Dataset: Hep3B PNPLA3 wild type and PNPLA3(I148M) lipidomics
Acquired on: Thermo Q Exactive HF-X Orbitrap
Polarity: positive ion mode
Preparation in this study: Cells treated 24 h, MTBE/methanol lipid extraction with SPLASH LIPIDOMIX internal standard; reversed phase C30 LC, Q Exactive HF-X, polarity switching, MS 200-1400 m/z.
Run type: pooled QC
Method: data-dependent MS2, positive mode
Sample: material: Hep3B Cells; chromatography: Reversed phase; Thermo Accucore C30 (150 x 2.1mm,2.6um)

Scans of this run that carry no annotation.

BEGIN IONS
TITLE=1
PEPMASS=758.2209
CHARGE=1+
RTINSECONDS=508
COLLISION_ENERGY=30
213.7914 999
61.9954 370
637.1498 317
302.7882 309
359.0283 267
189.8505 260
327.3232 257
158.9250 257
481.8418 255
211.2449 253
407.8701 246
534.9756 243
278.8395 235
79.9169 216
END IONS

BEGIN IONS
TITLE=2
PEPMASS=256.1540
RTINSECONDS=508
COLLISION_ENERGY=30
137.8562 999
132.8900 975
54.0654 917
END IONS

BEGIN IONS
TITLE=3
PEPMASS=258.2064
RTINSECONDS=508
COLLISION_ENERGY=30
235.0497 999
193.8583 537
207.7876 532
202.1862 468
END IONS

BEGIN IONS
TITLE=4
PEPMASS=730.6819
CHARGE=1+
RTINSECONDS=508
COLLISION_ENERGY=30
216.2496 999
531.3458 907
427.2433 878
632.3405 831
464.8775 802
234.7509 792
366.0197 774
210.9318 760
52.9565 692
END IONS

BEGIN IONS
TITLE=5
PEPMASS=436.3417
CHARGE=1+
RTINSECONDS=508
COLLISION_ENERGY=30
215.1494 999
281.3190 310
146.0053 287
152.1816 287
302.7958 270
80.9960 234
END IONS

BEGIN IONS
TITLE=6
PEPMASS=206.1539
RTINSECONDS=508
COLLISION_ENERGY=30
206.1538 999
183.0381 159
188.1072 96
118.9156 73
67.9543 67
125.0208 63
154.2020 62
END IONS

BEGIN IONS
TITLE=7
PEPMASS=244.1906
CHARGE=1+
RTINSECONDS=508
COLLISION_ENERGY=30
214.6615 999
162.5847 316
61.8283 305
67.4506 303
55.3909 289
62.8310 286
66.2394 270
58.2656 270
66.4015 264
82.8452 259
51.7413 244
END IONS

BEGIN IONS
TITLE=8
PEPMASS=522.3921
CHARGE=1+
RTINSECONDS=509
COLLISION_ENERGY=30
213.1926 999
350.3768 454
302.7991 233
108.0421 223
180.0473 215
480.6915 201
435.9419 197
93.0386 185
86.1136 184
231.7637 180
62.0052 172
END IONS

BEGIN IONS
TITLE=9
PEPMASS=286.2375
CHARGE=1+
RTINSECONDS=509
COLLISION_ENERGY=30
273.1134 999
107.9102 968
167.0670 920
235.7422 861
END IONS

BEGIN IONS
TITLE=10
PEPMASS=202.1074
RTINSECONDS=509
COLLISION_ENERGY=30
179.0064 999
167.1067 359
149.0956 146
81.8759 116
62.9023 98
121.1011 98
83.9666 94
103.9497 93
62.0713 92
59.0801 85
END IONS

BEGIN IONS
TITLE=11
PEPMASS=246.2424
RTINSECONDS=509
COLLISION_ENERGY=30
246.2423 999
84.9600 508
169.0860 242
190.1250 181
181.0898 177
225.7841 174
225.8896 171
185.2309 164
53.9719 163
END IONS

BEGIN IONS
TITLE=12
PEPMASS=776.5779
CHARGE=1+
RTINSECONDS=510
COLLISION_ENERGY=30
184.0732 999
302.7926 513
89.0602 133
534.3967 130
70.9747 129
472.9896 128
324.3288 128
367.8913 119
260.7906 114
226.0431 113
END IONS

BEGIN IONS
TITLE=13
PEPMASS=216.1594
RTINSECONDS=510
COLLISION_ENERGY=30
181.1219 999
193.0222 758
163.1117 627
199.0965 626
61.9819 436
171.0353 389
END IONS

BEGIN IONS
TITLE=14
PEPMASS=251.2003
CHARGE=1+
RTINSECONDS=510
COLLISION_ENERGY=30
59.0498 999
251.1993 360
113.0321 333
182.0280 318
92.9678 288
85.0433 269
END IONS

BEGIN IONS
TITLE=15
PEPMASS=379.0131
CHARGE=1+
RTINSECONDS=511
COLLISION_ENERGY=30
214.0288 999
214.0160 752
302.7935 524
61.9928 449
295.6906 400
178.2242 377
166.1965 347
350.9853 319
END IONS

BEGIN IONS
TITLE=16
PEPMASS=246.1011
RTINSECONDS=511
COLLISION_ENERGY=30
84.9601 999
113.8556 624
226.0440 580
150.1874 513
112.1055 465
END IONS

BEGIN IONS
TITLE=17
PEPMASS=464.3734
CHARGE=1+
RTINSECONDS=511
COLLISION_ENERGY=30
302.7838 999
309.2448 431
445.3427 390
310.2046 362
415.7057 355
59.0297 337
185.1416 314
END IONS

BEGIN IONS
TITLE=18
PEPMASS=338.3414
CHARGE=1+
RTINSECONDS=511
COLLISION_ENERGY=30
302.8010 999
62.0895 784
184.1208 534
105.9820 528
107.0007 511
292.9336 496
180.2177 467
82.0012 440
END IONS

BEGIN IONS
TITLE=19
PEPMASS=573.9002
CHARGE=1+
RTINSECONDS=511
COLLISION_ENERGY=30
302.7892 999
219.7742 633
163.1580 582
255.9984 574
177.8109 564
142.9523 557
255.0512 546
END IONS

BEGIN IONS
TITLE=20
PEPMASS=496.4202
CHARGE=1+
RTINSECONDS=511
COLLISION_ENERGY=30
302.7980 999
89.0601 690
302.7804 586
94.0932 353
177.1117 351
275.7982 320
147.0278 318
129.0542 297
131.1414 273
END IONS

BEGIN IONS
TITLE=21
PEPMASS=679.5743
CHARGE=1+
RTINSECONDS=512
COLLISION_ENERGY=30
679.5726 999
302.7929 378
100.1124 291
98.8836 272
652.1017 269
529.3839 268
106.0645 261
456.7311 256
171.8097 245
291.3148 229
END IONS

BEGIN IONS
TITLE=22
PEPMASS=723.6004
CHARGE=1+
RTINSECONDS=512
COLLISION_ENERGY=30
723.5999 999
302.7878 138
62.0204 73
419.0774 61
673.9484 60
92.9158 59
61.0709 57
290.6932 57
216.0574 56
560.2775 55
END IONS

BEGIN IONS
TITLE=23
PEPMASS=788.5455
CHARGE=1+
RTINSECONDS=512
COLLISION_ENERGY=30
339.2879 999
600.6558 939
679.1364 938
412.3904 906
468.0643 873
302.7931 871
479.0435 849
61.9893 847
637.4601 846
END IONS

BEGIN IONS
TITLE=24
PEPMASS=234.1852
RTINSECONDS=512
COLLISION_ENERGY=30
234.1848 999
73.0289 256
188.0911 169
62.0546 115
73.0909 106
187.0802 104
81.0011 96
END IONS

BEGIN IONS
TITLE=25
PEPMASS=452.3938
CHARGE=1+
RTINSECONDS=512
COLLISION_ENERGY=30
355.0433 999
302.7922 988
247.2661 859
97.1282 828
254.7652 771
211.2550 769
51.9418 665
89.1265 658
END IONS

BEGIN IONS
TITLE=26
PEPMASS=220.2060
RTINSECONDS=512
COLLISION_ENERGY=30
220.2057 999
200.9050 62
END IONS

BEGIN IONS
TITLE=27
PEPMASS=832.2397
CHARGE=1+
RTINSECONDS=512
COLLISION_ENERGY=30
302.7850 999
701.9434 355
274.9278 307
129.1471 282
126.0077 277
115.0352 262
END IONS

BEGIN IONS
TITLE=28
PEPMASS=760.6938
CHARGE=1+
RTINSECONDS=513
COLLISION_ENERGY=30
302.7863 999
384.3251 850
701.2483 341
493.6891 312
89.0600 306
532.7578 289
100.8795 280
542.0992 257
645.8628 257
281.0885 233
236.8465 229
309.8208 222
END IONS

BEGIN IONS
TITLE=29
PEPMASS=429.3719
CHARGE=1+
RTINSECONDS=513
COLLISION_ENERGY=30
302.7914 999
165.0906 573
377.7486 240
224.7605 199
101.1223 184
57.0047 180
53.9825 178
117.9088 176
144.1051 173
END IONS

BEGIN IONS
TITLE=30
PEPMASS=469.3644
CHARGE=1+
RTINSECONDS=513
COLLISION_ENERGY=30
211.8644 999
211.8771 550
302.7892 454
62.0346 273
219.2090 221
349.9489 209
357.7979 209
115.9231 175
END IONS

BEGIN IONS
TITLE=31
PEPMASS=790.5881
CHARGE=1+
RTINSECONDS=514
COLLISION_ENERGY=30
302.7994 999
89.0601 432
704.8661 397
134.9669 350
569.0073 300
440.2514 256
621.8774 252
306.0004 230
132.9294 219
END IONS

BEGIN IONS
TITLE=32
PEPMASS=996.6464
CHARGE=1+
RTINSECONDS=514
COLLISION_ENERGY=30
236.2368 999
264.2680 989
212.7529 968
302.7865 935
358.8131 589
472.4138 514
599.7250 507
789.0150 506
139.0134 470
635.8966 469
133.1591 448
204.1993 432
END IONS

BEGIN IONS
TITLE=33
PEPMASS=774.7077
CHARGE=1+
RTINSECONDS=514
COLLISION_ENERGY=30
74.0970 999
302.7936 502
184.0727 275
384.3258 245
701.6017 197
110.8548 128
708.5944 126
499.0352 123
156.8574 118
98.1131 116
117.8746 114
78.0746 110
231.2680 103
END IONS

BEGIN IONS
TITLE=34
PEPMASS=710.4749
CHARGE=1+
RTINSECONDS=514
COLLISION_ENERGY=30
215.0540 999
215.0429 363
451.2430 325
89.8662 325
490.9108 309
426.2681 307
90.9975 286
387.8702 285
555.2293 278
62.0484 269
END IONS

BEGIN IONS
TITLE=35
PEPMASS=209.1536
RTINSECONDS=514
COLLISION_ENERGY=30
209.1528 999
149.0227 372
183.0373 303
53.0049 247
95.0099 232
54.9787 214
END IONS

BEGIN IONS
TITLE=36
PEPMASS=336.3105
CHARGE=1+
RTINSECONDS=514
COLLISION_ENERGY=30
151.0962 999
204.0138 759
102.0206 704
179.2055 698
131.0352 673
126.0317 648
57.9844 611
243.2850 600
60.0883 543
END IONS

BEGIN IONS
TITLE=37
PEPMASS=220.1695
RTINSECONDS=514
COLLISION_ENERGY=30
220.1694 999
193.0706 92
72.9526 83
51.0103 82
160.9991 82
END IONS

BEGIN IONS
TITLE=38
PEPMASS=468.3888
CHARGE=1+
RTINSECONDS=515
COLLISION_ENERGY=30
302.7868 999
89.0600 827
264.9243 693
210.1936 675
68.0620 582
END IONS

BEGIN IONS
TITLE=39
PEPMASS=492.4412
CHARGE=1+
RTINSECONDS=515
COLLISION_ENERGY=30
211.0106 999
443.0338 766
302.7967 688
227.0414 665
204.1531 569
427.0643 554
262.9452 544
END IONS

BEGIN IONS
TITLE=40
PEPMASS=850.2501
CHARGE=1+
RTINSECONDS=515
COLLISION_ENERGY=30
355.0688 999
299.0620 666
302.7952 570
359.0274 530
248.2104 478
832.9243 443
406.7624 421
74.9946 410
619.6423 408
202.1119 404
66.9285 367
END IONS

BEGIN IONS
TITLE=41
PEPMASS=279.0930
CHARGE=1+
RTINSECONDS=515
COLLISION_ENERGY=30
279.0929 999
149.0233 204
162.9537 55
96.0529 54
END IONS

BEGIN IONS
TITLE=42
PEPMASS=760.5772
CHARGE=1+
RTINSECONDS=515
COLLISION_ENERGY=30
384.3252 999
89.0600 712
302.7957 604
549.7578 495
426.2649 492
401.3505 485
668.7266 468
579.2374 465
252.7187 458
588.6526 433
210.1068 423
67.0332 407
END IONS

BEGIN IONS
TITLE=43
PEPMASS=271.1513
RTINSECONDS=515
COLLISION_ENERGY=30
271.1511 999
89.0484 306
183.2174 300
END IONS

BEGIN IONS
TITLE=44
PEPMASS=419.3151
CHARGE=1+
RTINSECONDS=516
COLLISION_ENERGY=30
211.8650 999
302.7924 375
211.8525 323
71.0861 202
311.2127 170
330.7458 163
58.0120 158
255.2136 146
65.9426 141
96.8729 126
END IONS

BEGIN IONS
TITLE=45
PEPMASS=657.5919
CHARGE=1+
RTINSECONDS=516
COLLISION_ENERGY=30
358.3096 999
214.1671 501
384.3257 457
302.7922 181
105.0702 179
500.2991 127
375.3641 114
130.9070 111
61.9902 103
121.9542 102
75.9654 98
56.9580 96
END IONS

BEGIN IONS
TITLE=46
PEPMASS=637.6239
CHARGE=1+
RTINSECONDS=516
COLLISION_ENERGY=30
210.7560 999
210.7692 766
302.7914 464
355.3678 270
381.3828 242
62.0822 191
352.2776 179
570.0026 176
352.1430 155
630.4826 155
144.8807 145
END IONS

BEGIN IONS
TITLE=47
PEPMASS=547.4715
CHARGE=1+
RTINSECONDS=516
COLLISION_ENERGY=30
214.0246 999
302.7927 366
61.9925 358
83.0862 294
98.0972 254
398.4654 251
406.8627 245
58.9523 232
242.7810 221
209.1843 217
72.0734 217
END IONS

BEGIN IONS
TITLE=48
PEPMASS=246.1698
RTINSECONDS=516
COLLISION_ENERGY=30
84.9601 999
177.2128 534
204.0543 525
62.0603 469
174.8097 450
END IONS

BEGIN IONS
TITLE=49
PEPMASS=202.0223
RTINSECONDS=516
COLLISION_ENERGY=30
179.0062 999
167.1063 342
202.0223 293
170.1173 119
185.0811 93
121.9381 87
141.1714 77
65.0779 71
END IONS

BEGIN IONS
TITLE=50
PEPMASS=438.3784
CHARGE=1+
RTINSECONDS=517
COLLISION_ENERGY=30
302.7905 999
133.0859 277
417.8716 237
69.9457 233
END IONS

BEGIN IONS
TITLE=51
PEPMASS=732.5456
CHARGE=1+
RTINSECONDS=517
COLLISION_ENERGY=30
302.7964 999
384.3257 565
499.1425 301
89.0601 293
641.3654 293
412.0936 281
373.3506 278
187.9039 275
572.7929 270
89.9928 244
END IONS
